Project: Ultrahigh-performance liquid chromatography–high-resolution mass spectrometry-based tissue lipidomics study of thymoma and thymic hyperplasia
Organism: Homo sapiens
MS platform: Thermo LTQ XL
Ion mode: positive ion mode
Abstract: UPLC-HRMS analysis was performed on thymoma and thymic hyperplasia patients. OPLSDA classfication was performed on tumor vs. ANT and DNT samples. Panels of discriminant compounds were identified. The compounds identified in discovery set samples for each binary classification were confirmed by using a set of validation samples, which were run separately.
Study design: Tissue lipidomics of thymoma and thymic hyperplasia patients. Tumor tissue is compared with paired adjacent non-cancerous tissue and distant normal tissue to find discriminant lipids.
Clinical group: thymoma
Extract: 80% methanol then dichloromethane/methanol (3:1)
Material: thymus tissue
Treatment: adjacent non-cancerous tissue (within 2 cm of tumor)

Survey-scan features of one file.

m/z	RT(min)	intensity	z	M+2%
144.065	16.86	9.5e3	-	-
813.692	16.86	8.7e3	1	-
891.739	16.86	8.1e3	1	-
158.964	16.86	6.6e3	-	-
324.216	16.88	5.4e4	1	-
945.727	16.88	6.5e3	1	-
839.707	16.89	8.8e3	1	-
437.344	16.89	7.3e3	-	-
100.202	16.91	5.8e4	-	-
145.169	16.91	3.0e4	-	-
825.772	16.91	2.3e4	-	-
102.129	16.91	6.8e3	-	-
103.316	16.96	5.4e4	-	-
957.862	16.96	2.2e4	-	-
848.733	16.97	5.6e4	1	-
921.726	16.97	4.0e4	1	-
875.876	16.97	3.5e4	-	-
825.760	16.97	2.9e4	-	-
875.648	16.97	2.1e4	-	-
903.843	16.97	2.0e4	-	-
952.809	16.97	1.7e4	-	-
875.943	16.97	1.7e4	-	-
874.501	16.97	1.6e4	2	-
221.915	16.97	1.5e4	-	-
916.810	16.97	1.4e4	-	-
901.087	16.97	1.3e4	-	-
875.071	16.97	1.3e4	2	-
875.093	16.97	1.3e4	-	-
918.806	16.97	1.2e4	1	-
222.043	16.97	9.0e3	-	-
875.836	16.99	7.4e4	1	-
875.722	16.99	4.9e4	1	-
218.699	16.99	4.9e4	2	-
877.821	16.99	3.8e4	-	-
901.735	16.99	3.4e4	1	-
901.714	16.99	3.3e4	1	-
225.203	16.99	3.3e4	2	-
875.885	16.99	2.6e4	-	-
198.643	16.99	2.5e4	-	-
429.326	16.99	2.3e4	-	-
794.570	16.99	2.2e4	-	-
901.900	16.99	2.0e4	-	-
225.453	16.99	1.8e4	-	-
618.227	16.99	1.7e4	-	-
854.727	16.99	1.6e4	-	-
905.844	16.99	1.3e4	-	-
874.404	16.99	1.3e4	-	-
218.824	16.99	1.2e4	-	-
884.777	16.99	1.2e4	-	-
315.425	16.99	1.1e4	-	-
601.476	16.99	1.1e4	-	-
196.833	16.99	1.1e4	-	-
1142.277	16.99	1.0e4	-	-
984.894	16.99	9.7e3	-	-
196.746	16.99	7.1e3	-	-
273.493	17.00	3.6e4	-	-
849.749	17.00	3.3e4	-	-
218.950	17.00	2.7e4	-	-
198.646	17.00	2.5e4	-	-
958.876	17.00	2.1e4	1	-
875.954	17.00	2.0e4	-	-
198.651	17.00	1.5e4	-	-
901.605	17.00	1.3e4	-	-
196.672	17.00	1.2e4	-	-
601.487	17.00	1.2e4	-	-
212.195	17.00	1.2e4	-	-
944.822	17.00	1.1e4	-	-
222.038	17.00	1.1e4	-	-
875.148	17.00	1.1e4	-	-
883.775	17.00	8.2e3	-	-
175.163	17.00	6.7e3	-	-
874.731	17.02	7.4e4	1	21
900.870	17.02	5.1e4	1	44
874.711	17.02	4.9e4	-	-
895.712	17.02	4.8e4	1	26
875.856	17.02	4.7e4	1	-
874.628	17.02	3.7e4	3	-
874.673	17.02	3.5e4	1	-
874.959	17.02	3.2e4	1	-
956.857	17.02	2.5e4	-	-
900.982	17.02	2.1e4	-	-
900.683	17.02	2.1e4	-	-
198.639	17.02	2.0e4	-	-
874.987	17.02	1.9e4	-	-
198.648	17.02	1.8e4	-	-
901.700	17.02	1.6e4	-	-
875.039	17.02	1.6e4	-	-
928.866	17.02	1.5e4	-	-
874.547	17.02	1.2e4	2	-
198.635	17.02	9.1e3	-	-
524.456	17.02	8.2e3	-	-
877.264	17.02	7.8e3	-	-
190.809	17.02	7.7e3	-	-
905.752	17.03	7.9e4	1	-
874.869	17.03	5.7e4	-	-
102.981	17.03	5.7e4	-	-
196.753	17.03	5.2e4	-	-
283.741	17.03	3.2e4	-	-
856.773	17.03	2.1e4	1	-
902.722	17.03	1.7e4	-	-
848.694	17.03	1.5e4	-	-
827.707	17.03	1.5e4	1	-
941.824	17.03	1.1e4	-	-
869.697	17.03	9.7e3	-	-
168.122	17.03	9.2e3	-	-
575.466	17.03	8.8e3	-	-
853.723	17.05	3.0e4	-	-
841.848	17.05	1.4e4	1	-
359.370	17.05	7.1e3	-	-
878.806	17.06	5.9e4	-	-
103.092	17.06	2.5e4	-	-
113.070	17.06	7.1e3	-	-
196.755	17.08	2.4e4	-	-
978.843	17.08	2.1e4	1	-
931.768	17.09	9.9e3	1	-
151.061	17.09	7.6e3	-	-
980.860	17.11	3.1e4	1	-
942.844	17.12	2.1e4	1	-
893.753	17.14	1.2e4	1	22
867.738	17.14	1.1e4	1	-
841.723	17.14	9.3e3	1	-
324.216	17.15	6.3e4	-	-
231.116	17.15	8.7e3	-	-
908.802	17.15	8.2e3	-	-
100.111	17.15	8.1e3	-	-
897.770	17.15	7.9e3	-	-
853.804	17.17	8.6e4	-	-
436.340	17.17	3.8e4	-	-
205.085	17.17	2.1e4	-	-
829.723	17.17	1.0e4	-	-
125.107	17.19	1.4e4	-	-
158.964	17.19	7.8e3	-	-
870.752	17.19	6.9e3	-	-
876.842	17.23	8.4e4	1	22
956.860	17.23	6.8e4	1	-
103.205	17.23	6.5e4	-	-
902.763	17.23	4.4e4	1	41
903.863	17.23	3.8e4	1	-
902.750	17.23	2.9e4	1	-
903.884	17.23	2.2e4	-	-
903.750	17.23	1.8e4	-	-
526.290	17.23	1.2e4	-	-
877.842	17.25	4.9e4	1	38
103.316	17.25	3.7e4	-	-
196.751	17.25	3.1e4	-	-
905.805	17.25	1.7e4	-	-
877.631	17.25	1.3e4	3	-
1152.923	17.25	1.1e4	1	-
877.166	17.25	1.0e4	-	-
954.823	17.25	8.2e3	-	-
196.748	17.25	7.9e3	-	-
544.337	17.25	7.6e3	-	-
100.075	17.25	7.2e3	-	-
880.813	17.26	5.8e4	-	-
219.203	17.26	2.8e4	2	-
877.720	17.26	2.8e4	-	-
897.728	17.26	2.8e4	1	29
225.707	17.26	2.1e4	2	-
903.727	17.26	1.7e4	1	-
219.454	17.26	1.5e4	-	-
877.932	17.26	1.5e4	-	-
877.092	17.26	1.4e4	-	-
225.957	17.26	1.2e4	-	-
876.505	17.26	1.1e4	-	-
222.419	17.26	8.2e3	-	-
910.817	17.26	7.6e3	-	-
903.021	17.26	6.8e3	-	-
907.768	17.28	7.7e4	1	18
103.540	17.28	5.1e4	-	-
198.649	17.28	1.9e4	-	-
958.863	17.28	1.9e4	-	-
924.745	17.28	1.8e4	-	-
198.647	17.28	1.6e4	-	-
1154.939	17.28	1.3e4	1	-
905.872	17.28	1.1e4	-	-
943.838	17.28	1.1e4	-	-
933.784	17.28	9.1e3	-	-
946.841	17.28	7.6e3	-	-
196.832	17.28	7.5e3	-	-
903.665	17.28	6.3e3	-	-
902.853	17.29	6.1e4	1	-
902.773	17.29	6.1e4	1	-
858.789	17.29	5.7e4	1	16
283.741	17.29	2.9e4	-	-
855.740	17.29	2.8e4	1	-
876.726	17.29	2.3e4	-	-
902.737	17.29	2.0e4	-	-
876.940	17.29	1.7e4	-	-
1154.947	17.29	1.6e4	1	-
577.485	17.29	1.6e4	-	-
871.715	17.29	1.5e4	-	-
429.304	17.29	1.4e4	-	-
877.672	17.29	1.3e4	-	-
528.306	17.29	1.3e4	-	-
618.197	17.29	1.2e4	-	-
920.824	17.29	8.6e3	-	-
212.699	17.29	8.6e3	-	-
877.640	17.29	8.5e3	-	-
806.757	17.29	6.9e3	-	-
196.753	17.31	3.5e4	-	-
520.338	17.31	3.1e4	1	-
832.773	17.31	2.4e4	1	-
198.652	17.31	1.9e4	-	-
850.739	17.31	1.9e4	1	-
884.803	17.31	1.8e4	1	-
904.891	17.31	1.1e4	-	-
780.707	17.31	9.3e3	-	-
603.487	17.31	6.9e3	-	-
818.723	17.31	6.6e3	-	-
1128.926	17.32	6.9e4	1	31
724.525	17.32	4.7e4	1	-
750.541	17.32	2.3e4	1	-
923.741	17.32	2.0e4	-	-
981.864	17.34	6.8e3	-	-
829.723	17.34	6.5e3	-	-
726.541	17.37	2.4e4	1	-
886.818	17.37	1.2e4	-	-
198.645	17.37	1.0e4	-	-
794.571	17.37	6.8e3	-	-
700.526	17.39	8.6e4	1	6
860.804	17.39	2.3e4	1	-
982.877	17.39	8.9e3	1	-
944.860	17.40	2.7e4	1	23
834.789	17.40	1.4e4	1	-
942.844	17.40	7.6e3	-	-
808.773	17.40	7.2e3	-	-
888.835	17.42	6.7e3	1	-
895.770	17.44	6.4e3	-	-
857.753	17.45	1.4e4	1	-
530.322	17.50	1.8e4	1	-
103.429	17.52	4.5e4	-	-
103.540	17.52	2.6e4	3	-
1130.940	17.52	1.8e4	1	23
196.755	17.52	1.2e4	-	-
935.799	17.52	1.2e4	1	-
984.891	17.52	7.8e3	1	-
100.762	17.53	7.7e4	-	-
103.653	17.53	7.0e4	-	-
909.785	17.53	6.7e4	1	18
103.764	17.53	3.7e4	-	-
925.757	17.53	2.1e4	1	16
100.873	17.53	1.7e4	-	-
522.352	17.53	6.7e3	-	-
226.211	17.53	6.3e3	-	-
1156.957	17.55	1.1e4	1	42
899.743	17.55	8.7e3	1	-
1105.929	17.55	8.0e3	1	-
883.770	17.57	3.4e4	1	21
904.783	17.57	1.7e4	1	19
886.819	17.58	1.2e4	1	-
103.122	17.60	4.7e4	-	-
752.556	17.60	4.0e4	1	15
860.805	17.60	2.1e4	1	-
480.306	17.61	3.3e4	1	-
702.540	17.61	1.4e4	1	-
794.592	17.61	6.3e3	-	-
888.834	17.63	1.1e4	1	-
728.556	17.65	4.5e4	1	7
862.819	17.65	2.1e4	1	-
196.748	17.65	8.1e3	-	-
890.850	17.65	7.6e3	1	-
892.830	17.66	5.1e4	1	-
918.845	17.66	3.4e4	-	-
920.861	17.66	1.7e4	1	-
836.803	17.66	1.1e4	1	-
945.865	17.66	6.3e3	-	-
866.814	17.68	2.8e4	1	-
946.876	17.68	1.2e4	1	-
885.785	17.70	8.5e3	-	-
895.848	17.70	8.3e3	-	-
102.125	17.72	9.1e3	-	-
960.892	17.77	5.6e4	1	18
958.876	17.78	2.8e4	-	-
911.800	17.78	1.4e4	1	-
103.653	17.78	1.1e4	-	-
100.762	17.80	3.2e4	-	-
100.874	17.80	1.7e4	-	-
103.877	17.80	1.1e4	-	-
986.907	17.80	9.3e3	1	24
480.306	17.85	8.2e3	-	-
890.850	17.89	6.9e3	-	-
504.512	17.89	6.8e3	1	-
196.746	17.90	9.1e3	-	-
